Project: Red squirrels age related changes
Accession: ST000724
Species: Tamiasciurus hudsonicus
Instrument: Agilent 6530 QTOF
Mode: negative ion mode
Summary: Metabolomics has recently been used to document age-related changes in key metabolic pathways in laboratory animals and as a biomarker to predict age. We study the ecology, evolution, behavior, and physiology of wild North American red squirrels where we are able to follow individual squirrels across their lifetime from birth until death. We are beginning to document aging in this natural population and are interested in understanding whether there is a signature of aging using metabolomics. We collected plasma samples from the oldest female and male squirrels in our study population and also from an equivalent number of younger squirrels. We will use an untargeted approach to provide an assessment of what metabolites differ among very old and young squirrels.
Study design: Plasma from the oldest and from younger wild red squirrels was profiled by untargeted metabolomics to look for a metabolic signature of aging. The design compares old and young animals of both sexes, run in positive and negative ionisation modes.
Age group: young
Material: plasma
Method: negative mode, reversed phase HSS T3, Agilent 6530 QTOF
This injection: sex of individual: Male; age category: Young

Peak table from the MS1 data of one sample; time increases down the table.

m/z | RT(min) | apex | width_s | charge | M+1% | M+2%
864.615 | 25.33 | 1.6e3 | 5 | 1 | 47 | -
173.958 | 25.34 | 5.6e3 | 2 | - | - | -
833.518 | 25.34 | 3.1e3 | 14 | - | - | -
862.608 | 25.34 | 2.6e3 | 3 | - | - | -
203.972 | 25.34 | 1.9e3 | 29 | - | - | -
597.305 | 25.35 | 3.5e3 | 29 | 1 | 35 | -
102.944 | 25.35 | 1.6e3 | 5 | - | - | -
868.608 | 25.35 | 1.5e3 | 7 | - | - | -
119.908 | 25.36 | 4.5e3 | 8 | 1 | 13 | 38
698.594 | 25.37 | 3.1e3 | 9 | 1 | 49 | -
145.926 | 25.37 | 2.7e3 | 24 | - | - | -
688.565 | 25.37 | 1.8e3 | 4 | 1 | 49 | 49
842.535 | 25.37 | 5.3e3 | 5 | 1 | 55 | -
381.373 | 25.37 | 2.7e3 | 4 | 1 | 40 | -
844.595 | 25.37 | 2.3e3 | 8 | - | - | -
780.567 | 25.38 | 3.1e3 | 5 | 1 | 44 | 43
914.568 | 25.38 | 2.0e3 | 16 | - | - | -
992.580 | 25.39 | 2.2e3 | 16 | 1 | 60 | 27
510.297 | 25.39 | 1.6e3 | 7 | 1 | 40 | -
171.944 | 25.39 | 1.4e3 | 18 | - | - | -
859.584 | 25.40 | 5.5e3 | 6 | - | - | -
766.653 | 25.40 | 2.6e3 | 6 | 1 | 48 | -
685.507 | 25.41 | 5.5e3 | 4 | 1 | 48 | -
675.476 | 25.41 | 3.2e3 | 5 | 1 | 47 | 46
766.541 | 25.41 | 1.4e3 | 4 | - | - | -
715.575 | 25.42 | 3.4e3 | 4 | - | - | -
509.289 | 25.42 | 3.4e3 | 15 | - | - | -
716.569 | 25.42 | 1.7e3 | 4 | - | - | -
796.589 | 25.42 | 1.4e3 | 4 | 1 | 44 | -
957.736 | 25.42 | 1.4e3 | 5 | - | - | -
702.545 | 25.43 | 8.1e3 | 5 | 1 | 42 | 14
174.954 | 25.43 | 4.5e3 | 34 | - | - | -
942.555 | 25.43 | 3.2e3 | 12 | 1 | 62 | 32
762.543 | 25.43 | 2.4e3 | 4 | 1 | 54 | -
871.607 | 25.44 | 2.7e3 | 8 | 1 | 59 | -
860.545 | 25.44 | 2.1e3 | 40 | 1 | 67 | -
795.590 | 25.44 | 1.4e3 | 5 | - | - | -
792.557 | 25.45 | 9.8e3 | 4 | - | - | -
636.558 | 25.45 | 7.0e3 | 4 | 1 | 44 | 14
793.570 | 25.45 | 6.6e3 | 3 | - | - | -
85.947 | 25.45 | 1.4e3 | 18 | - | - | -
756.556 | 25.45 | 1.3e3 | 5 | 1 | 56 | -
838.596 | 25.46 | 5.8e3 | 5 | 1 | 50 | -
948.591 | 25.46 | 2.3e3 | 6 | 1 | 54 | -
626.529 | 25.46 | 2.1e3 | 5 | 1 | 49 | 40
661.505 | 25.47 | 4.9e3 | 6 | 1 | 48 | 13
870.581 | 25.47 | 2.2e3 | 5 | - | - | -
651.476 | 25.48 | 6.9e3 | 6 | 1 | 45 | 46
820.554 | 25.50 | 1.8e3 | 7 | 1 | 43 | -
818.534 | 25.51 | 9.7e3 | 5 | 1 | 48 | -
850.472 | 25.51 | 3.7e3 | 5 | 1 | 64 | -
886.527 | 25.51 | 1.7e3 | 5 | - | - | -
923.502 | 25.51 | 1.7e3 | 6 | - | - | -
612.557 | 25.52 | 5.5e3 | 5 | 1 | 41 | 15
868.606 | 25.52 | 5.5e3 | 5 | 1 | 53 | -
602.529 | 25.52 | 5.0e3 | 4 | 1 | 37 | 42
874.579 | 25.53 | 3.9e3 | 6 | 1 | 61 | -
698.504 | 25.53 | 1.7e3 | 4 | 1 | 54 | 26
936.591 | 25.53 | 1.3e3 | 6 | - | - | -
864.602 | 25.54 | 2.5e3 | 6 | 1 | 63 | -
814.599 | 25.55 | 4.0e3 | 6 | 1 | 49 | -
173.958 | 25.55 | 3.6e3 | 5 | - | - | -
796.561 | 25.55 | 3.3e3 | 5 | 1 | 52 | 44
339.200 | 25.55 | 3.3e3 | 68 | 1 | 33 | -
804.593 | 25.55 | 1.8e3 | 7 | 1 | 51 | -
724.607 | 25.56 | 1.5e3 | 6 | - | - | -
836.622 | 25.57 | 3.1e3 | 5 | 1 | 52 | 63
153.868 | 25.57 | 2.1e3 | 11 | - | - | -
714.568 | 25.57 | 1.7e3 | 4 | - | - | -
794.533 | 25.58 | 9.5e3 | 6 | 1 | 46 | -
826.472 | 25.58 | 3.6e3 | 5 | 1 | 60 | 28
902.564 | 25.58 | 1.6e3 | 6 | 1 | 58 | 53
834.575 | 25.59 | 4.1e3 | 4 | 1 | 50 | -
862.524 | 25.59 | 2.4e3 | 6 | - | - | -
784.507 | 25.59 | 2.0e3 | 5 | 1 | 49 | 45
884.600 | 25.59 | 1.6e3 | 7 | - | - | -
980.577 | 25.59 | 1.4e3 | 7 | - | - | -
912.594 | 25.60 | 5.2e3 | 6 | 1 | 55 | 41
883.608 | 25.60 | 2.2e3 | 5 | - | - | -
899.520 | 25.60 | 1.8e3 | 4 | - | - | -
930.542 | 25.61 | 1.9e3 | 7 | 1 | 59 | -
756.557 | 25.62 | 2.0e3 | 5 | 1 | 45 | -
814.617 | 25.62 | 1.5e3 | 3 | - | - | -
848.586 | 25.62 | 2.5e3 | 6 | 1 | 57 | -
171.945 | 25.63 | 1.3e3 | 5 | - | - | -
119.908 | 25.64 | 5.0e3 | 13 | 1 | 11 | 34
165.895 | 25.64 | 2.5e3 | 13 | - | - | -
163.898 | 25.65 | 6.3e3 | 14 | - | - | -
908.602 | 25.65 | 3.5e3 | 4 | 1 | 60 | -
710.503 | 25.65 | 1.9e3 | 4 | 1 | 62 | -
388.253 | 25.65 | 1.7e3 | 22 | - | - | -
898.580 | 25.65 | 1.5e3 | 6 | - | - | -
986.554 | 25.65 | 1.3e3 | 4 | 1 | 63 | 42
614.529 | 25.66 | 8.7e3 | 4 | 1 | 40 | 39
968.582 | 25.67 | 2.9e3 | 3 | 1 | 49 | -
134.865 | 25.67 | 1.7e3 | 4 | - | - | -
820.555 | 25.67 | 3.6e3 | 5 | 1 | 50 | -
829.643 | 25.67 | 2.4e3 | 6 | - | - | -
768.555 | 25.68 | 3.0e3 | 6 | 1 | 54 | 22
661.503 | 25.68 | 2.6e3 | 5 | 1 | 50 | -
147.927 | 25.68 | 2.4e3 | 12 | - | - | -
159.947 | 25.68 | 2.4e3 | 8 | - | - | -
788.559 | 25.70 | 3.2e3 | 5 | 1 | 56 | -
859.537 | 25.71 | 3.6e3 | 12 | - | - | -
918.554 | 25.72 | 5.0e3 | 14 | 1 | 60 | 23
990.751 | 25.72 | 1.8e3 | 7 | 1 | 57 | 27
957.741 | 25.72 | 1.8e3 | 6 | 1 | 73 | -
904.545 | 25.72 | 1.5e3 | 16 | 1 | 63 | 35
714.545 | 25.73 | 5.8e3 | 5 | 1 | 47 | 28
835.616 | 25.74 | 6.3e3 | 9 | - | - | -
764.559 | 25.74 | 2.0e3 | 9 | 1 | 50 | 49
794.570 | 25.76 | 2.5e3 | 5 | 1 | 57 | -
818.617 | 25.76 | 1.6e3 | 9 | - | - | -
828.488 | 25.77 | 3.1e3 | 6 | 1 | 70 | -
171.944 | 25.77 | 1.4e3 | 16 | - | - | -
812.533 | 25.78 | 2.0e3 | 3 | 1 | 43 | -
767.602 | 25.78 | 1.4e3 | 5 | - | - | -
796.550 | 25.80 | 5.6e3 | 5 | 1 | 51 | 16
844.636 | 25.81 | 1.4e3 | 5 | - | - | -
892.566 | 25.82 | 1.7e3 | 9 | - | - | -
968.581 | 25.82 | 3.8e3 | 8 | - | - | -
845.631 | 25.82 | 2.6e3 | 6 | 1 | 67 | 47
962.563 | 25.82 | 1.6e3 | 10 | 1 | 55 | -
890.566 | 25.83 | 3.1e3 | 10 | - | - | -
923.646 | 25.83 | 2.5e3 | 4 | 1 | 67 | -
805.631 | 25.83 | 1.7e3 | 5 | - | - | -
701.493 | 25.83 | 1.5e3 | 5 | 1 | 40 | 42
830.595 | 25.84 | 2.5e3 | 39 | - | - | -
958.553 | 25.84 | 1.6e3 | 9 | 1 | 58 | 47
969.583 | 25.85 | 2.1e3 | 9 | 1 | 42 | -
891.570 | 25.86 | 1.7e3 | 9 | - | - | -
165.895 | 25.87 | 3.2e3 | 104 | - | - | -
164.917 | 25.87 | 1.5e3 | 4 | - | - | -
173.926 | 25.87 | 8.1e3 | 19 | - | - | -
778.573 | 25.87 | 3.1e3 | 7 | 1 | 54 | -
831.600 | 25.89 | 1.4e3 | 21 | - | - | -
870.627 | 25.90 | 1.8e3 | 9 | - | - | -
804.597 | 25.91 | 1.6e3 | 7 | - | - | -
568.344 | 25.92 | 9.0e3 | 6 | 1 | 42 | 17
776.560 | 25.92 | 6.4e3 | 6 | 1 | 53 | -
431.366 | 25.92 | 2.5e3 | 5 | 1 | 25 | 37
524.318 | 25.92 | 2.8e3 | 5 | 1 | 45 | 16
582.323 | 25.92 | 1.8e3 | 6 | - | - | -
164.922 | 25.92 | 1.7e3 | 3 | - | - | -
861.613 | 25.92 | 1.6e3 | 5 | - | - | -
807.610 | 25.92 | 1.5e3 | 6 | 1 | 58 | 45
558.315 | 25.92 | 1.4e3 | 3 | 1 | 49 | 42
463.378 | 25.93 | 1.8e3 | 5 | 1 | 27 | -
817.642 | 25.94 | 6.8e3 | 7 | 1 | 56 | 16
627.476 | 25.94 | 4.2e3 | 5 | 1 | 37 | 41
885.624 | 25.94 | 2.1e3 | 7 | 1 | 48 | -
543.320 | 25.94 | 1.4e3 | 6 | 1 | 42 | 64
700.609 | 25.95 | 2.3e3 | 13 | 1 | 53 | -
995.599 | 25.97 | 2.4e3 | 17 | - | - | -
173.957 | 25.97 | 4.6e3 | 29 | - | - | -
218.955 | 25.97 | 2.8e3 | 38 | - | - | -
102.941 | 25.98 | 2.2e3 | 22 | - | - | -
164.918 | 25.98 | 1.6e3 | 6 | - | - | -
988.575 | 25.98 | 1.4e3 | 18 | 1 | 52 | -
688.571 | 25.98 | 1.3e3 | 9 | 1 | 42 | -
994.597 | 25.99 | 3.9e3 | 16 | - | - | -
944.570 | 25.99 | 3.0e3 | 16 | 1 | 61 | 30
165.896 | 25.99 | 2.8e3 | 6 | - | - | -
848.595 | 26.00 | 7.4e3 | 17 | 1 | 52 | 52
916.582 | 26.00 | 3.6e3 | 16 | - | - | -
231.931 | 26.00 | 2.6e3 | 35 | - | - | -
984.568 | 26.00 | 1.9e3 | 17 | - | - | -
950.613 | 26.02 | 1.5e3 | 6 | 1 | 57 | -
686.583 | 26.02 | 1.3e3 | 5 | - | - | -
882.624 | 26.03 | 4.4e3 | 6 | 1 | 68 | -
872.593 | 26.03 | 1.5e3 | 7 | - | - | -
226.978 | 26.03 | 1.5e3 | 156 | - | - | -
820.600 | 26.04 | 1.7e3 | 7 | 1 | 56 | -
428.188 | 26.04 | 1.4e3 | 15 | 1 | 38 | -
203.972 | 26.05 | 2.5e3 | 70 | - | - | -
690.581 | 26.06 | 2.9e3 | 12 | 1 | 45 | 45
102.941 | 26.06 | 2.5e3 | 3 | - | - | -
192.928 | 26.06 | 2.1e3 | 79 | - | - | -
843.657 | 26.07 | 3.0e3 | 5 | 1 | 61 | 23
207.923 | 26.07 | 2.4e3 | 106 | - | - | -
786.556 | 26.07 | 2.0e3 | 7 | 1 | 71 | 28
846.615 | 26.07 | 1.6e3 | 10 | - | - | -
362.946 | 26.07 | 2.6e3 | 35 | - | - | -
687.522 | 26.07 | 1.6e3 | 6 | - | - | -
842.628 | 26.08 | 2.0e3 | 9 | - | - | -
851.608 | 26.08 | 1.3e3 | 9 | - | - | -
677.492 | 26.09 | 3.6e3 | 6 | 1 | 48 | 50
861.631 | 26.10 | 1.7e3 | 5 | - | - | -
348.952 | 26.10 | 1.6e3 | 22 | - | - | -
138.894 | 26.10 | 1.5e3 | 19 | - | - | -
754.572 | 26.11 | 3.1e3 | 10 | 1 | 54 | -
102.934 | 26.11 | 2.4e3 | 4 | - | - | -
917.582 | 26.11 | 2.0e3 | 16 | - | - | -
770.569 | 26.11 | 1.7e3 | 9 | 1 | 61 | -
670.599 | 26.12 | 7.6e3 | 6 | 1 | 43 | 14
818.628 | 26.12 | 3.2e3 | 6 | 1 | 60 | 59
828.652 | 26.12 | 3.0e3 | 6 | 1 | 56 | -
660.571 | 26.12 | 9.7e3 | 6 | 1 | 44 | 42
915.600 | 26.12 | 1.7e3 | 8 | - | - | -
866.627 | 26.12 | 1.3e3 | 6 | 1 | 60 | -
778.576 | 26.15 | 2.9e3 | 6 | 1 | 45 | 22
289.919 | 26.16 | 1.4e3 | 14 | - | - | -
164.923 | 26.18 | 1.9e3 | 18 | - | - | -
722.522 | 26.19 | 1.5e3 | 5 | 1 | 57 | -
663.520 | 26.20 | 6.5e3 | 5 | 1 | 47 | -
717.437 | 26.20 | 1.5e3 | 6 | 1 | 61 | -
465.305 | 26.21 | 4.7e3 | 37 | 1 | 32 | 13
860.599 | 26.21 | 2.1e3 | 3 | - | - | -
663.525 | 26.22 | 6.9e3 | 7 | 1 | 45 | 13
242.943 | 26.23 | 1.7e3 | 117 | - | - | -
792.611 | 26.24 | 2.8e3 | 7 | 1 | 46 | -
816.611 | 26.24 | 1.8e3 | 12 | 1 | 51 | -
704.558 | 26.25 | 1.5e3 | 6 | - | - | -
786.526 | 26.26 | 1.9e3 | 7 | - | - | -
796.551 | 26.27 | 4.8e3 | 6 | 1 | 44 | 17
864.537 | 26.27 | 1.9e3 | 7 | 1 | 50 | -
784.551 | 26.27 | 1.5e3 | 5 | - | - | -
846.624 | 26.27 | 9.3e3 | 7 | 1 | 50 | 22
844.654 | 26.27 | 2.6e3 | 7 | 1 | 40 | -
884.628 | 26.27 | 2.1e3 | 9 | 1 | 67 | 29
914.609 | 26.28 | 2.8e3 | 8 | 1 | 59 | -
812.570 | 26.28 | 2.7e3 | 10 | 1 | 62 | 27
836.594 | 26.28 | 2.0e3 | 8 | 1 | 50 | 46
716.595 | 26.28 | 1.9e3 | 9 | 1 | 57 | 53
303.899 | 26.29 | 1.4e3 | 13 | - | - | -
782.563 | 26.30 | 2.6e3 | 6 | 1 | 58 | -
101.024 | 26.31 | 2.4e3 | 34 | - | - | -
858.639 | 26.32 | 2.2e3 | 6 | - | - | -
138.897 | 26.32 | 1.5e3 | 4 | - | - | -
742.574 | 26.32 | 1.4e3 | 7 | 1 | 55 | -
184.906 | 26.32 | 1.4e3 | 5 | - | - | -
831.605 | 26.33 | 1.3e3 | 15 | - | - | -
303.898 | 26.34 | 1.7e3 | 10 | - | - | -
278.875 | 26.34 | 1.3e3 | 14 | - | - | -
138.894 | 26.35 | 1.9e3 | 14 | - | - | -
289.918 | 26.37 | 1.9e3 | 13 | 1 | 33 | -
184.909 | 26.37 | 1.4e3 | 10 | - | - | -
201.889 | 26.37 | 1.3e3 | 8 | - | - | -
200.858 | 26.37 | 1.8e3 | 9 | - | - | -
259.872 | 26.37 | 1.3e3 | 10 | - | - | -
859.536 | 26.38 | 3.5e3 | 53 | 1 | 58 | 31
883.536 | 26.38 | 1.5e3 | 24 | - | - | -
230.872 | 26.39 | 1.5e3 | 11 | - | - | -
284.878 | 26.39 | 1.4e3 | 10 | - | - | -
255.233 | 26.39 | 1.3e3 | 12 | - | - | -
860.536 | 26.41 | 1.9e3 | 9 | - | - | -
180.972 | 26.41 | 1.4e3 | 62 | - | - | -
102.941 | 26.42 | 3.3e3 | 13 | - | - | -
352.918 | 26.43 | 1.6e3 | 29 | - | - | -
716.592 | 26.44 | 1.6e3 | 6 | 1 | 45 | 41
886.618 | 26.46 | 2.4e3 | 7 | - | - | -
818.627 | 26.47 | 8.1e3 | 8 | 1 | 49 | 19
886.613 | 26.47 | 2.3e3 | 4 | - | - | -
887.599 | 26.47 | 2.0e3 | 6 | - | - | -
884.624 | 26.47 | 1.8e3 | 8 | - | - | -
164.923 | 26.47 | 1.8e3 | 10 | - | - | -
967.634 | 26.47 | 3.8e3 | 8 | 1 | 52 | 24
808.598 | 26.47 | 1.6e3 | 10 | 1 | 66 | -
904.583 | 26.47 | 1.4e3 | 9 | 1 | 56 | 27
985.591 | 26.47 | 1.4e3 | 8 | 1 | 66 | -
173.926 | 26.48 | 6.7e3 | 19 | - | - | -
889.617 | 26.48 | 3.3e3 | 8 | 1 | 58 | 48
917.605 | 26.48 | 3.1e3 | 8 | 1 | 77 | 32
788.535 | 26.48 | 1.4e3 | 6 | 1 | 46 | 49
821.631 | 26.49 | 7.7e3 | 7 | 1 | 56 | 43
961.615 | 26.49 | 1.5e3 | 7 | 1 | 69 | -
866.554 | 26.50 | 1.6e3 | 8 | 1 | 56 | -
798.563 | 26.51 | 4.3e3 | 7 | 1 | 49 | -
957.603 | 26.51 | 1.8e3 | 9 | 1 | 57 | -
173.957 | 26.52 | 3.8e3 | 19 | - | - | -
164.919 | 26.52 | 1.6e3 | 3 | - | - | -
800.571 | 26.53 | 1.7e3 | 16 | 1 | 61 | -
750.535 | 26.57 | 3.1e3 | 6 | 1 | 58 | 23
664.589 | 26.57 | 2.2e3 | 6 | 1 | 53 | 16
778.574 | 26.57 | 1.6e3 | 6 | 1 | 51 | -
132.870 | 26.57 | 1.4e3 | 27 | - | - | -
654.560 | 26.58 | 4.1e3 | 6 | 1 | 46 | 41
902.607 | 26.59 | 1.4e3 | 8 | - | - | -
834.624 | 26.60 | 4.4e3 | 8 | 1 | 57 | 16
987.627 | 26.61 | 1.6e3 | 8 | 1 | 52 | -
102.942 | 26.62 | 2.5e3 | 10 | - | - | -
703.507 | 26.62 | 1.7e3 | 5 | - | - | -
847.645 | 26.62 | 7.5e3 | 7 | 1 | 54 | 48
993.650 | 26.62 | 3.9e3 | 8 | 1 | 68 | -
944.624 | 26.62 | 2.2e3 | 7 | 1 | 45 | 18
983.618 | 26.62 | 2.1e3 | 8 | 1 | 58 | 59
726.534 | 26.63 | 9.4e3 | 6 | 1 | 52 | 20
640.589 | 26.63 | 7.8e3 | 5 | 1 | 44 | 12
915.633 | 26.63 | 3.2e3 | 8 | 1 | 63 | 63
704.591 | 26.63 | 1.6e3 | 6 | - | - | -
943.622 | 26.65 | 3.2e3 | 7 | - | - | -
226.977 | 26.66 | 1.3e3 | 47 | - | - | -
874.688 | 26.67 | 1.5e3 | 6 | - | - | -
754.574 | 26.68 | 2.1e3 | 7 | 1 | 43 | -
971.659 | 26.69 | 3.3e3 | 7 | 1 | 64 | -
754.580 | 26.69 | 1.6e3 | 5 | 1 | 55 | -
776.551 | 26.72 | 3.2e3 | 6 | 1 | 70 | 30
680.575 | 26.72 | 2.9e3 | 6 | 1 | 44 | 43
832.643 | 26.72 | 2.0e3 | 11 | - | - | -
756.554 | 26.72 | 1.3e3 | 7 | 1 | 56 | -
101.025 | 26.72 | 2.6e3 | 22 | - | - | -
768.565 | 26.73 | 4.5e3 | 6 | 1 | 50 | -
872.635 | 26.73 | 2.4e3 | 6 | 1 | 55 | -
182.900 | 26.77 | 1.5e3 | 14 | - | - | -
629.492 | 26.78 | 4.8e3 | 6 | 1 | 43 | 51
929.627 | 26.79 | 1.8e3 | 13 | 1 | 45 | -
278.875 | 26.80 | 1.5e3 | 9 | - | - | -
928.625 | 26.82 | 3.1e3 | 15 | - | - | -
164.923 | 26.82 | 1.8e3 | 21 | - | - | -
652.589 | 26.83 | 4.9e3 | 7 | 1 | 45 | -
830.592 | 26.83 | 1.4e3 | 75 | - | - | -
230.869 | 26.83 | 1.3e3 | 5 | - | - | -
352.918 | 26.83 | 1.3e3 | 11 | - | - | -
860.638 | 26.84 | 8.4e3 | 13 | 1 | 61 | -
303.898 | 26.85 | 1.5e3 | 54 | - | - | -
173.958 | 26.86 | 2.8e3 | 11 | - | - | -
184.909 | 26.86 | 1.4e3 | 22 | - | - | -
173.926 | 26.87 | 5.2e3 | 15 | - | - | -
850.612 | 26.89 | 2.0e3 | 14 | - | - | -
182.900 | 26.89 | 1.4e3 | 50 | - | - | -
700.602 | 26.90 | 6.3e3 | 6 | 1 | 44 | 46
710.631 | 26.90 | 3.0e3 | 7 | 1 | 47 | 19
862.645 | 26.90 | 1.9e3 | 15 | - | - | -
679.507 | 26.90 | 1.6e3 | 6 | 1 | 46 | -
799.572 | 26.90 | 1.4e3 | 5 | - | - | -
278.876 | 26.92 | 1.4e3 | 30 | 1 | 32 | -
756.591 | 26.97 | 1.9e3 | 7 | 1 | 51 | -
887.565 | 26.97 | 1.4e3 | 24 | 1 | 65 | -
138.894 | 26.99 | 1.8e3 | 27 | - | - | -
173.930 | 27.00 | 4.6e3 | 6 | - | - | -
764.553 | 27.01 | 1.7e3 | 7 | 1 | 59 | 29
284.878 | 27.01 | 1.5e3 | 14 | - | - | -
164.926 | 27.03 | 1.8e3 | 6 | - | - | -
833.670 | 27.03 | 1.6e3 | 9 | 1 | 60 | -
665.537 | 27.10 | 4.8e3 | 7 | 1 | 41 | -
780.374 | 27.10 | 1.5e3 | 8 | 1 | 44 | -
180.973 | 27.11 | 1.4e3 | 136 | - | - | -
719.456 | 27.12 | 1.7e3 | 7 | - | - | -
679.508 | 27.12 | 1.4e3 | 9 | 1 | 58 | -
931.621 | 27.16 | 1.7e3 | 9 | - | - | -
173.926 | 27.17 | 5.3e3 | 15 | - | - | -
835.648 | 27.17 | 3.9e3 | 8 | 1 | 47 | 47
981.650 | 27.17 | 2.3e3 | 9 | 1 | 57 | 28
971.626 | 27.18 | 1.4e3 | 9 | 1 | 64 | 57
913.664 | 27.18 | 5.2e3 | 8 | 1 | 59 | -
164.923 | 27.18 | 2.1e3 | 9 | - | - | -
903.633 | 27.18 | 2.1e3 | 9 | 1 | 59 | 52
362.947 | 27.18 | 1.8e3 | 13 | 1 | 38 | -
184.908 | 27.18 | 1.3e3 | 5 | - | - | -
102.941 | 27.19 | 3.3e3 | 27 | - | - | -
138.894 | 27.20 | 1.6e3 | 3 | - | - | -
132.870 | 27.20 | 1.4e3 | 52 | - | - | -
159.946 | 27.22 | 1.6e3 | 13 | - | - | -
859.686 | 27.23 | 1.5e3 | 9 | - | - | -
754.565 | 27.26 | 1.3e3 | 9 | 1 | 58 | -
764.555 | 27.28 | 1.5e3 | 7 | - | - | -
221.903 | 27.28 | 1.4e3 | 25 | - | - | -
910.655 | 27.32 | 3.5e3 | 8 | 1 | 62 | 22
978.642 | 27.33 | 1.4e3 | 7 | 1 | 54 | 31
164.922 | 27.33 | 1.9e3 | 7 | - | - | -
740.551 | 27.34 | 1.8e3 | 7 | - | - | -
255.233 | 27.34 | 1.4e3 | 54 | - | - | -
201.886 | 27.34 | 1.3e3 | 17 | - | - | -
188.903 | 27.35 | 1.6e3 | 75 | - | - | -
423.421 | 27.36 | 1.4e3 | 7 | 1 | 41 | -
644.574 | 27.36 | 1.4e3 | 8 | 1 | 43 | 37
815.588 | 27.36 | 1.3e3 | 16 | - | - | -
102.944 | 27.37 | 2.6e3 | 10 | - | - | -
173.930 | 27.38 | 5.0e3 | 6 | - | - | -
814.585 | 27.38 | 2.0e3 | 18 | - | - | -
289.918 | 27.43 | 1.9e3 | 47 | - | - | -
954.642 | 27.43 | 3.7e3 | 9 | - | - | -
876.626 | 27.44 | 3.0e3 | 9 | 1 | 51 | 51
942.634 | 27.44 | 1.8e3 | 8 | 1 | 65 | 103
847.658 | 27.44 | 1.4e3 | 9 | 1 | 84 | -
698.631 | 27.45 | 6.8e3 | 7 | 1 | 48 | -
856.685 | 27.45 | 1.6e3 | 7 | - | - | -
955.644 | 27.46 | 2.3e3 | 8 | 1 | 42 | -
138.898 | 27.48 | 1.4e3 | 6 | - | - | -
782.579 | 27.48 | 2.3e3 | 6 | 1 | 48 | -
159.947 | 27.50 | 1.7e3 | 21 | - | - | -
812.570 | 27.51 | 1.4e3 | 11 | 1 | 67 | 59
756.575 | 27.54 | 1.7e3 | 8 | - | - | -
805.984 | 27.57 | 1.8e3 | 6 | - | - | -
750.555 | 27.58 | 3.6e3 | 9 | 1 | 48 | -
745.465 | 27.58 | 1.4e3 | 8 | 1 | 50 | 76
982.991 | 27.59 | 6.7e3 | 7 | 1 | 22 | -
149.994 | 27.59 | 4.1e3 | 2 | - | - | -
173.926 | 27.59 | 3.7e3 | 3 | - | - | -
805.988 | 27.59 | 1.4e3 | 5 | - | - | -
233.028 | 27.60 | 2.0e3 | 2 | - | - | -
520.911 | 27.60 | 1.8e3 | 6 | - | - | -
912.671 | 27.61 | 1.3e3 | 10 | - | - | -
135.897 | 27.62 | 1.5e3 | 67 | - | - | -
230.872 | 27.63 | 2.0e3 | 37 | - | - | -
284.881 | 27.63 | 1.3e3 | 10 | - | - | -
860.540 | 27.65 | 1.6e3 | 76 | - | - | -
230.871 | 27.71 | 2.2e3 | 13 | - | - | -
200.859 | 27.74 | 2.4e3 | 28 | - | - | -
692.621 | 27.78 | 9.3e3 | 7 | 1 | 55 | 16
